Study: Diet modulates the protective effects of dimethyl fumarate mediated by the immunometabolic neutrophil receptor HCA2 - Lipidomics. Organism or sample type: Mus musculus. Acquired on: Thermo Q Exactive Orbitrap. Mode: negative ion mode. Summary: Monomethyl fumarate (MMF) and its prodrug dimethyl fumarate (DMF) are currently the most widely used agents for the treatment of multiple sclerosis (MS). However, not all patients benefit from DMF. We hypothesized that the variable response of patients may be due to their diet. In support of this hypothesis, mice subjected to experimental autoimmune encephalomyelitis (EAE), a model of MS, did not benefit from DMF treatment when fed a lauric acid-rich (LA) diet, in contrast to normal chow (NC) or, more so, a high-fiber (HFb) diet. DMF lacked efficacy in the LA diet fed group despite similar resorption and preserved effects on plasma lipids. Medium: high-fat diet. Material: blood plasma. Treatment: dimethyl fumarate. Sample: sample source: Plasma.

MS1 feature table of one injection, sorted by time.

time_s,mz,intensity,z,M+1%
7,469.782,2.1e5,-,-
7,483.798,2.0e5,-,-
7,352.854,9.4e4,-,-
7,497.814,8.2e4,-,-
7,670.733,7.2e4,-,-
7,465.788,6.7e4,-,-
7,479.803,4.8e4,-,-
39,465.786,9.3e4,-,-
39,479.803,7.6e4,-,-
39,553.804,4.0e4,-,-
54,465.787,6.7e4,-,-
54,479.803,5.7e4,-,-
54,553.804,3.7e4,-,-
73,500.852,4.4e5,-,-
76,556.723,6.5e5,-,-
76,1476.797,3.8e5,-,-
76,514.739,2.8e5,-,-
76,359.119,2.5e5,-,-
77,560.590,8.5e5,-,-
77,444.673,7.7e5,-,-
77,502.632,7.6e5,-,-
77,574.567,7.5e5,-,-
77,814.391,7.3e5,-,-
77,268.800,6.6e5,-,-
77,478.708,4.8e5,-,-
77,586.593,4.3e5,-,-
78,534.580,8.4e5,-,-
78,476.621,8.1e5,-,-
78,562.587,6.6e5,-,-
78,442.676,6.6e5,-,-
78,580.559,6.5e5,-,-
78,500.635,6.5e5,-,-
78,806.402,4.3e5,-,-
78,470.676,4.1e5,-,-
78,270.797,3.6e5,-,-
78,692.482,3.6e5,-,-
94,331.191,4.0e5,-,-
96,497.167,7.8e5,-,-
96,347.002,3.8e5,-,-
96,405.264,2.6e5,-,-
